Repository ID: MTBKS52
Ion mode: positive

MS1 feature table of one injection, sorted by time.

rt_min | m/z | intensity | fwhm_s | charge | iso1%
17.17 | 731.501 | 2.5e1 | 3 | - | -
17.17 | 711.539 | 1.9e1 | 4 | - | -
17.17 | 647.628 | 5.3e1 | 5 | - | -
17.17 | 642.592 | 5.1e1 | 12 | - | -
17.17 | 573.502 | 4.1e1 | 7 | - | -
17.17 | 586.538 | 3.8e1 | 4 | - | -
17.17 | 547.501 | 3.5e1 | 11 | - | -
17.17 | 625.547 | 2.4e1 | 5 | - | -
17.17 | 774.559 | 2.4e1 | 4 | - | -
17.17 | 610.506 | 1.6e1 | 3 | - | -
17.17 | 492.465 | 1.6e1 | 3 | - | -
17.18 | 844.642 | 3.6e1 | 4 | 1 | 72
17.18 | 707.499 | 2.8e1 | 4 | - | -
17.18 | 482.418 | 2.6e1 | 6 | - | -
17.18 | 507.470 | 2.1e1 | 10 | - | -
17.18 | 933.515 | 2.1e1 | 4 | - | -
17.18 | 158.971 | 2.0e1 | 7 | - | -
17.19 | 657.609 | 5.2e1 | 19 | - | -
17.19 | 419.326 | 4.6e1 | 12 | - | -
17.19 | 441.306 | 4.4e1 | 11 | - | -
17.19 | 724.703 | 3.2e1 | 6 | - | -
17.19 | 532.500 | 2.7e1 | 3 | - | -
17.19 | 265.967 | 2.6e1 | 6 | - | -
17.19 | 102.094 | 2.5e1 | 17 | - | -
17.19 | 774.539 | 1.7e1 | 5 | - | -
17.19 | 480.460 | 1.6e1 | 3 | - | -
17.20 | 737.572 | 3.9e1 | 4 | - | -
17.20 | 535.505 | 3.5e1 | 10 | - | -
17.20 | 528.431 | 2.8e1 | 6 | - | -
17.20 | 498.511 | 2.6e1 | 3 | - | -
17.20 | 557.468 | 2.3e1 | 6 | - | -
17.20 | 780.753 | 1.4e1 | 7 | - | -
17.21 | 600.548 | 4.8e1 | 12 | - | -
17.21 | 675.672 | 3.9e1 | 4 | - | -
17.21 | 537.518 | 3.7e1 | 12 | - | -
17.21 | 512.522 | 3.6e1 | 21 | - | -
17.21 | 738.720 | 2.9e1 | 4 | - | -
17.21 | 698.226 | 2.2e1 | 5 | - | -
17.21 | 619.445 | 2.1e1 | 4 | - | -
17.21 | 530.471 | 1.8e1 | 11 | - | -
17.22 | 563.528 | 4.1e1 | 4 | - | -
17.22 | 551.535 | 4.1e1 | 5 | - | -
17.22 | 561.524 | 3.8e1 | 7 | - | -
17.22 | 528.561 | 2.0e1 | 3 | - | -
17.22 | 304.982 | 1.6e1 | 9 | - | -
17.23 | 570.603 | 3.7e1 | 8 | - | -
17.23 | 529.437 | 3.1e1 | 3 | - | -
17.23 | 737.554 | 2.6e1 | 5 | - | -
17.23 | 483.450 | 2.2e1 | 6 | - | -
17.23 | 492.456 | 2.1e1 | 3 | - | -
17.23 | 440.370 | 2.0e1 | 10 | - | -
17.23 | 628.574 | 4.4e1 | 7 | - | -
17.23 | 539.546 | 3.6e1 | 4 | - | -
17.23 | 391.290 | 3.0e1 | 9 | - | -
17.23 | 726.677 | 2.8e1 | 4 | - | -
17.23 | 513.517 | 1.4e1 | 3 | - | -
17.24 | 534.508 | 4.4e1 | 14 | - | -
17.24 | 763.753 | 1.8e1 | 4 | - | -
17.24 | 495.475 | 1.7e1 | 7 | - | -
17.25 | 712.671 | 3.2e1 | 3 | - | -
17.25 | 684.216 | 3.0e1 | 6 | - | -
17.25 | 265.973 | 2.9e1 | 5 | - | -
17.25 | 544.478 | 2.3e1 | 4 | - | -
17.25 | 480.446 | 2.0e1 | 6 | - | -
17.25 | 335.282 | 1.6e1 | 4 | - | -
17.26 | 567.563 | 5.2e1 | 6 | - | -
17.26 | 526.532 | 5.0e1 | 10 | - | -
17.26 | 522.504 | 4.3e1 | 18 | - | -
17.26 | 629.583 | 4.2e1 | 4 | - | -
17.26 | 217.107 | 3.5e1 | 2 | - | -
17.26 | 523.507 | 2.7e1 | 7 | - | -
17.26 | 533.367 | 2.6e1 | 9 | - | -
17.26 | 541.550 | 2.3e1 | 6 | - | -
17.26 | 686.213 | 2.0e1 | 5 | - | -
17.26 | 767.664 | 1.6e1 | 3 | - | -
17.27 | 642.602 | 4.8e1 | 4 | - | -
17.27 | 682.658 | 4.6e1 | 4 | - | -
17.27 | 656.617 | 4.6e1 | 14 | - | -
17.27 | 586.535 | 4.1e1 | 13 | - | -
17.27 | 697.653 | 4.0e1 | 6 | - | -
17.27 | 547.490 | 3.1e1 | 3 | - | -
17.27 | 498.503 | 2.9e1 | 4 | - | -
17.27 | 525.517 | 2.8e1 | 16 | - | -
17.27 | 575.424 | 2.8e1 | 14 | - | -
17.27 | 112.091 | 2.4e1 | 8 | - | -
17.27 | 514.526 | 2.3e1 | 6 | - | -
17.27 | 438.399 | 2.2e1 | 3 | - | -
17.27 | 815.727 | 1.8e1 | 3 | - | -
17.28 | 673.635 | 4.3e1 | 7 | - | -
17.28 | 599.533 | 4.1e1 | 7 | - | -
17.28 | 545.483 | 3.6e1 | 7 | - | -
17.28 | 521.482 | 2.9e1 | 8 | - | -
17.28 | 543.454 | 2.1e1 | 5 | - | -
17.28 | 504.456 | 2.1e1 | 5 | - | -
17.28 | 583.495 | 1.9e1 | 6 | - | -
17.28 | 183.198 | 1.2e1 | 4 | - | -
17.28 | 659.625 | 5.0e1 | 5 | - | -
17.28 | 401.295 | 4.6e1 | 10 | 1 | 31
17.28 | 601.539 | 4.3e1 | 6 | - | -
17.28 | 520.491 | 3.9e1 | 12 | - | -
17.28 | 571.498 | 3.6e1 | 7 | - | -
17.28 | 385.303 | 3.6e1 | 4 | - | -
17.28 | 542.575 | 2.4e1 | 9 | - | -
17.29 | 540.552 | 5.2e1 | 8 | - | -
17.29 | 668.640 | 5.1e1 | 6 | - | -
17.29 | 548.522 | 4.7e1 | 8 | - | -
17.29 | 565.560 | 3.9e1 | 6 | - | -
17.29 | 575.530 | 3.8e1 | 7 | - | -
17.29 | 738.713 | 3.3e1 | 3 | - | -
17.29 | 445.324 | 3.1e1 | 5 | - | -
17.29 | 406.337 | 2.8e1 | 5 | - | -
17.29 | 226.954 | 2.4e1 | 7 | - | -
17.29 | 273.174 | 2.4e1 | 3 | - | -
17.29 | 410.358 | 2.0e1 | 4 | - | -
17.29 | 236.988 | 1.6e1 | 6 | - | -
17.30 | 716.692 | 4.5e1 | 7 | - | -
17.30 | 570.475 | 4.0e1 | 8 | - | -
17.30 | 669.618 | 3.6e1 | 4 | - | -
17.31 | 357.265 | 5.2e1 | 5 | - | -
17.31 | 487.374 | 4.7e1 | 14 | - | -
17.31 | 687.651 | 4.6e1 | 32 | - | -
17.31 | 643.595 | 4.5e1 | 13 | - | -
17.31 | 611.635 | 3.2e1 | 5 | - | -
17.32 | 510.506 | 4.4e1 | 10 | - | -
17.32 | 651.671 | 4.3e1 | 4 | - | -
17.32 | 535.494 | 3.8e1 | 7 | - | -
17.32 | 747.550 | 3.2e1 | 4 | - | -
17.32 | 532.485 | 3.2e1 | 8 | - | -
17.32 | 545.495 | 2.7e1 | 4 | - | -
17.32 | 355.286 | 2.4e1 | 6 | - | -
17.32 | 526.420 | 2.0e1 | 5 | - | -
17.32 | 692.534 | 1.7e1 | 3 | - | -
17.33 | 563.533 | 4.9e1 | 15 | - | -
17.33 | 524.524 | 4.7e1 | 12 | - | -
17.33 | 600.551 | 4.5e1 | 9 | - | -
17.33 | 612.560 | 4.0e1 | 4 | - | -
17.33 | 546.511 | 3.8e1 | 8 | - | -
17.33 | 539.540 | 3.3e1 | 3 | - | -
17.33 | 709.669 | 2.9e1 | 4 | - | -
17.33 | 440.365 | 2.6e1 | 3 | - | -
17.33 | 737.741 | 2.1e1 | 5 | - | -
17.33 | 341.272 | 1.9e1 | 10 | - | -
17.33 | 781.689 | 1.3e1 | 4 | - | -
17.34 | 540.556 | 4.9e1 | 8 | 1 | 45
17.34 | 706.712 | 4.9e1 | 5 | - | -
17.34 | 548.517 | 4.7e1 | 12 | - | -
17.34 | 685.631 | 4.5e1 | 6 | - | -
17.34 | 701.661 | 4.1e1 | 7 | - | -
17.34 | 573.511 | 3.5e1 | 6 | - | -
17.34 | 619.445 | 2.2e1 | 6 | - | -
17.34 | 112.088 | 2.2e1 | 4 | - | -
17.34 | 484.397 | 2.1e1 | 3 | - | -
17.34 | 438.392 | 2.0e1 | 9 | - | -
17.34 | 449.380 | 1.4e1 | 6 | - | -
17.34 | 709.527 | 3.5e1 | 5 | - | -
17.34 | 385.297 | 3.4e1 | 9 | - | -
17.34 | 705.708 | 3.4e1 | 7 | - | -
17.34 | 557.471 | 2.9e1 | 3 | - | -
17.34 | 558.502 | 2.9e1 | 8 | - | -
17.34 | 555.576 | 2.0e1 | 3 | - | -
17.34 | 633.456 | 1.2e1 | 4 | - | -
17.35 | 642.596 | 5.0e1 | 4 | - | -
17.35 | 572.507 | 4.6e1 | 12 | - | -
17.35 | 629.572 | 4.2e1 | 5 | - | -
17.35 | 429.316 | 3.7e1 | 7 | - | -
17.35 | 520.483 | 2.9e1 | 8 | - | -
17.35 | 758.697 | 2.8e1 | 5 | - | -
17.35 | 507.478 | 2.2e1 | 5 | - | -
17.35 | 371.277 | 2.1e1 | 11 | - | -
17.35 | 861.691 | 1.7e1 | 4 | - | -
17.36 | 413.273 | 3.6e1 | 8 | - | -
17.36 | 559.503 | 3.3e1 | 11 | - | -
17.36 | 406.341 | 2.8e1 | 5 | - | -
17.36 | 569.598 | 2.7e1 | 7 | - | -
17.36 | 677.514 | 1.9e1 | 5 | - | -
17.36 | 490.442 | 1.4e1 | 5 | - | -
17.37 | 686.656 | 4.9e1 | 4 | - | -
17.37 | 549.510 | 4.1e1 | 5 | - | -
17.37 | 744.705 | 3.7e1 | 3 | - | -
17.37 | 498.512 | 2.9e1 | 8 | - | -
17.37 | 484.488 | 2.3e1 | 7 | - | -
17.37 | 481.455 | 1.5e1 | 3 | - | -
17.37 | 171.156 | 1.2e1 | 4 | - | -
17.38 | 615.560 | 4.4e1 | 9 | - | -
17.38 | 524.513 | 4.3e1 | 6 | - | -
17.38 | 533.479 | 3.4e1 | 4 | - | -
17.38 | 129.991 | 3.3e1 | 15 | - | -
17.38 | 528.429 | 2.1e1 | 3 | - | -
17.38 | 569.476 | 1.7e1 | 3 | - | -
17.38 | 491.437 | 1.6e1 | 6 | - | -
17.38 | 136.025 | 1.3e1 | 6 | - | -
17.39 | 602.561 | 5.1e1 | 4 | - | -
17.39 | 698.651 | 4.7e1 | 5 | - | -
17.39 | 659.635 | 4.5e1 | 6 | - | -
17.39 | 685.452 | 4.3e1 | 5 | - | -
17.39 | 691.528 | 4.1e1 | 7 | - | -
17.39 | 587.528 | 4.1e1 | 12 | - | -
17.39 | 570.586 | 3.5e1 | 6 | - | -
17.39 | 539.532 | 3.4e1 | 3 | - | -
17.39 | 415.303 | 3.1e1 | 6 | - | -
17.39 | 556.586 | 3.0e1 | 11 | - | -
17.39 | 441.309 | 2.9e1 | 3 | - | -
17.39 | 273.174 | 2.4e1 | 5 | - | -
17.39 | 492.455 | 1.6e1 | 5 | - | -
17.39 | 763.526 | 4.1e1 | 4 | - | -
17.39 | 597.620 | 3.5e1 | 4 | - | -
17.39 | 699.634 | 3.3e1 | 5 | - | -
17.39 | 719.725 | 1.7e1 | 8 | - | -
17.39 | 452.407 | 1.6e1 | 3 | - | -
17.39 | 515.446 | 1.4e1 | 4 | - | -
17.39 | 304.981 | 1.4e1 | 4 | - | -
17.40 | 645.601 | 5.2e1 | 5 | - | -
17.40 | 553.554 | 4.9e1 | 8 | - | -
17.40 | 611.633 | 3.8e1 | 4 | - | -
17.40 | 532.498 | 2.6e1 | 8 | - | -
17.40 | 158.972 | 2.0e1 | 5 | - | -
17.40 | 410.345 | 1.5e1 | 3 | - | -
17.40 | 170.098 | 1.3e1 | 3 | - | -
17.41 | 643.590 | 5.2e1 | 16 | - | -
17.41 | 688.672 | 5.0e1 | 3 | - | -
17.41 | 601.545 | 4.7e1 | 4 | - | -
17.41 | 691.691 | 4.6e1 | 3 | - | -
17.41 | 533.490 | 2.8e1 | 7 | - | -
17.41 | 505.458 | 2.4e1 | 14 | - | -
17.41 | 533.376 | 2.0e1 | 4 | - | -
17.42 | 642.606 | 5.1e1 | 4 | - | -
17.42 | 583.598 | 3.5e1 | 6 | - | -
17.42 | 749.720 | 3.3e1 | 4 | - | -
17.42 | 507.476 | 2.0e1 | 3 | - | -
17.43 | 704.691 | 5.3e1 | 8 | - | -
17.43 | 562.538 | 5.2e1 | 5 | - | -
17.43 | 702.686 | 4.5e1 | 4 | - | -
17.43 | 701.652 | 4.3e1 | 7 | - | -
17.43 | 523.510 | 3.2e1 | 7 | - | -
17.43 | 723.688 | 3.1e1 | 4 | - | -
17.43 | 217.111 | 2.8e1 | 11 | - | -
17.43 | 341.276 | 2.0e1 | 5 | - | -
17.43 | 480.456 | 1.5e1 | 8 | - | -
17.43 | 136.028 | 1.0e1 | 9 | - | -
17.44 | 589.549 | 5.2e1 | 23 | - | -
17.44 | 704.709 | 4.8e1 | 6 | - | -
17.44 | 615.572 | 4.4e1 | 5 | - | -
17.44 | 547.505 | 3.6e1 | 7 | - | -
17.44 | 738.709 | 3.6e1 | 3 | - | -
17.44 | 726.691 | 3.5e1 | 7 | - | -
17.44 | 686.451 | 3.2e1 | 5 | - | -
17.44 | 545.476 | 3.1e1 | 12 | - | -
17.44 | 532.485 | 2.7e1 | 7 | - | -
17.44 | 273.169 | 2.0e1 | 5 | - | -
17.45 | 574.535 | 5.3e1 | 20 | - | -
17.45 | 710.668 | 3.9e1 | 3 | - | -
17.45 | 520.487 | 3.4e1 | 5 | - | -
17.45 | 528.561 | 2.3e1 | 3 | - | -
17.45 | 391.298 | 2.2e1 | 4 | - | -
17.45 | 514.552 | 1.6e1 | 5 | - | -
17.45 | 522.503 | 5.2e1 | 9 | - | -
17.45 | 689.679 | 3.5e1 | 4 | - | -
17.45 | 754.423 | 3.5e1 | 3 | - | -
17.45 | 508.480 | 3.2e1 | 4 | - | -
17.45 | 112.090 | 2.2e1 | 13 | - | -
17.45 | 335.279 | 1.9e1 | 5 | - | -
17.45 | 747.541 | 1.8e1 | 4 | - | -
17.46 | 904.530 | 3.6e1 | 3 | - | -
17.46 | 698.645 | 3.1e1 | 2 | - | -
17.46 | 821.577 | 3.1e1 | 6 | - | -
17.46 | 744.736 | 2.8e1 | 3 | - | -
17.46 | 408.371 | 1.2e1 | 4 | - | -
17.47 | 712.659 | 4.4e1 | 5 | - | -
17.47 | 862.641 | 2.4e1 | 4 | - | -
17.47 | 505.450 | 2.2e1 | 15 | - | -
17.48 | 560.526 | 4.2e1 | 7 | - | -
17.48 | 401.291 | 4.2e1 | 6 | - | -
17.48 | 703.687 | 3.6e1 | 5 | - | -
17.48 | 570.475 | 3.2e1 | 5 | - | -
17.48 | 765.730 | 1.6e1 | 7 | - | -
17.48 | 731.743 | 1.5e1 | 5 | - | -
17.49 | 720.702 | 4.8e1 | 4 | - | -
17.49 | 539.532 | 4.5e1 | 5 | - | -
17.49 | 525.519 | 3.3e1 | 13 | - | -
17.49 | 689.544 | 2.9e1 | 4 | - | -
17.49 | 763.552 | 2.8e1 | 3 | - | -
17.49 | 556.596 | 2.4e1 | 6 | - | -
17.49 | 147.934 | 1.7e1 | 3 | - | -
17.49 | 414.286 | 1.1e1 | 3 | - | -
17.50 | 670.619 | 5.1e1 | 19 | - | -
17.50 | 654.606 | 4.4e1 | 4 | - | -
17.50 | 537.515 | 3.5e1 | 7 | - | -
17.50 | 523.502 | 3.4e1 | 9 | - | -
17.50 | 584.500 | 3.0e1 | 4 | - | -
17.50 | 273.170 | 2.6e1 | 11 | - | -
17.50 | 768.694 | 1.9e1 | 3 | - | -
17.50 | 601.534 | 5.2e1 | 4 | - | -
17.50 | 694.696 | 4.9e1 | 4 | - | -
17.50 | 673.651 | 4.6e1 | 4 | - | -
17.50 | 641.584 | 4.5e1 | 16 | - | -
17.50 | 561.511 | 3.9e1 | 11 | - | -
17.50 | 544.484 | 2.8e1 | 8 | - | -
17.50 | 611.641 | 2.6e1 | 6 | - | -
17.50 | 124.091 | 2.1e1 | 8 | - | -
17.50 | 494.478 | 2.1e1 | 3 | - | -
17.50 | 304.980 | 1.6e1 | 6 | - | -
17.51 | 642.593 | 5.1e1 | 12 | - | -
17.51 | 734.698 | 5.1e1 | 5 | - | -
17.51 | 357.269 | 4.7e1 | 18 | - | -
17.51 | 661.487 | 4.4e1 | 4 | 1 | 47
17.51 | 512.526 | 3.7e1 | 5 | - | -
17.51 | 653.586 | 3.3e1 | 4 | - | -
17.51 | 129.994 | 2.5e1 | 6 | - | -
17.51 | 765.545 | 2.5e1 | 4 | - | -
17.51 | 713.662 | 2.4e1 | 4 | - | -
17.52 | 565.556 | 5.3e1 | 16 | - | -
17.52 | 536.516 | 5.1e1 | 3 | - | -
17.52 | 570.599 | 3.7e1 | 8 | - | -
17.52 | 584.616 | 3.5e1 | 13 | - | -
17.52 | 572.526 | 3.2e1 | 2 | - | -
17.52 | 421.343 | 1.6e1 | 4 | - | -
17.53 | 686.641 | 4.9e1 | 7 | - | -
17.53 | 547.500 | 3.6e1 | 3 | - | -
17.53 | 508.491 | 3.2e1 | 11 | - | -
17.53 | 543.466 | 2.6e1 | 6 | - | -
17.53 | 498.505 | 2.2e1 | 7 | - | -
17.53 | 335.286 | 1.7e1 | 4 | - | -
17.53 | 147.938 | 1.4e1 | 8 | - | -
17.54 | 700.653 | 5.1e1 | 5 | - | -
17.54 | 577.547 | 4.4e1 | 8 | - | -
17.54 | 567.562 | 4.4e1 | 7 | - | -
17.54 | 628.583 | 4.3e1 | 5 | - | -
17.54 | 526.532 | 3.9e1 | 10 | - | -
17.54 | 401.297 | 3.8e1 | 5 | - | -
17.54 | 445.314 | 3.7e1 | 2 | - | -
17.54 | 736.707 | 3.7e1 | 3 | - | -
17.54 | 494.468 | 3.0e1 | 7 | - | -
17.54 | 509.487 | 2.9e1 | 12 | - | -
17.54 | 786.749 | 2.5e1 | 5 | - | -
17.54 | 341.265 | 2.1e1 | 4 | - | -
17.54 | 327.253 | 1.5e1 | 7 | - | -
17.54 | 733.545 | 1.2e1 | 3 | - | -
17.55 | 524.522 | 4.7e1 | 13 | - | -
17.55 | 561.520 | 3.9e1 | 5 | - | -
17.55 | 406.338 | 2.6e1 | 7 | - | -
17.55 | 528.425 | 2.6e1 | 6 | - | -
17.56 | 730.698 | 4.0e1 | 5 | - | -
17.56 | 546.506 | 3.4e1 | 8 | - | -
17.56 | 585.512 | 2.7e1 | 4 | - | -
17.56 | 504.453 | 2.1e1 | 5 | - | -
17.56 | 548.522 | 5.1e1 | 15 | - | -
17.56 | 589.546 | 4.2e1 | 3 | - | -
17.56 | 510.506 | 4.0e1 | 17 | - | -
17.56 | 727.676 | 2.7e1 | 2 | - | -
17.56 | 737.559 | 1.3e1 | 6 | - | -
17.57 | 201.238 | 4.3e1 | 2 | - | -
17.57 | 102.130 | 4.2e1 | 27 | - | -
17.57 | 217.111 | 3.6e1 | 5 | - | -
17.57 | 560.519 | 3.4e1 | 3 | - | -
17.57 | 571.500 | 2.6e1 | 5 | - | -
17.57 | 729.698 | 1.9e1 | 7 | - | -
17.57 | 402.294 | 1.3e1 | 5 | - | -
17.58 | 714.686 | 3.5e1 | 6 | - | -
17.58 | 748.726 | 3.3e1 | 7 | - | -
17.58 | 521.478 | 3.0e1 | 4 | - | -
17.58 | 217.107 | 2.9e1 | 7 | - | -
17.58 | 533.374 | 2.6e1 | 8 | - | -
17.58 | 733.565 | 2.0e1 | 3 | - | -
17.58 | 575.413 | 1.8e1 | 6 | - | -
17.58 | 530.486 | 1.5e1 | 6 | - | -
17.59 | 625.556 | 4.1e1 | 5 | - | -
17.59 | 656.604 | 4.1e1 | 5 | - | -
17.59 | 534.501 | 3.9e1 | 14 | - | -
17.59 | 473.357 | 2.8e1 | 5 | - | -
17.59 | 501.395 | 1.7e1 | 8 | - | -
17.60 | 696.658 | 4.5e1 | 8 | - | -
17.60 | 536.520 | 4.2e1 | 4 | - | -
17.60 | 145.991 | 3.8e1 | 5 | - | -
17.60 | 429.322 | 3.6e1 | 6 | - | -
17.60 | 685.642 | 3.3e1 | 3 | - | -
17.60 | 762.700 | 3.3e1 | 13 | - | -
17.61 | 665.665 | 4.4e1 | 4 | - | -
17.61 | 724.699 | 4.2e1 | 8 | - | -
17.61 | 764.550 | 3.7e1 | 5 | - | -
17.61 | 625.642 | 3.2e1 | 5 | - | -
17.61 | 677.482 | 2.3e1 | 5 | - | -
17.61 | 615.564 | 4.6e1 | 4 | - | -
17.61 | 681.628 | 3.7e1 | 4 | - | -
17.61 | 697.648 | 3.6e1 | 7 | - | -
17.61 | 430.918 | 3.2e1 | 6 | - | -
17.61 | 566.893 | 1.6e1 | 3 | - | -
17.62 | 589.554 | 4.3e1 | 3 | - | -
17.62 | 401.289 | 3.8e1 | 3 | - | -
17.62 | 129.993 | 3.5e1 | 11 | - | -
17.62 | 749.710 | 3.2e1 | 7 | - | -
17.62 | 543.472 | 3.1e1 | 5 | - | -
17.62 | 469.938 | 2.4e1 | 4 | - | -
17.62 | 102.090 | 2.0e1 | 13 | - | -
17.62 | 577.397 | 1.9e1 | 5 | - | -
17.63 | 413.282 | 3.8e1 | 10 | - | -
17.63 | 766.731 | 2.7e1 | 4 | - | -
17.63 | 484.488 | 2.6e1 | 4 | - | -
17.63 | 102.093 | 2.0e1 | 10 | - | -
17.64 | 718.699 | 5.1e1 | 4 | - | -
17.64 | 732.685 | 4.0e1 | 5 | - | -
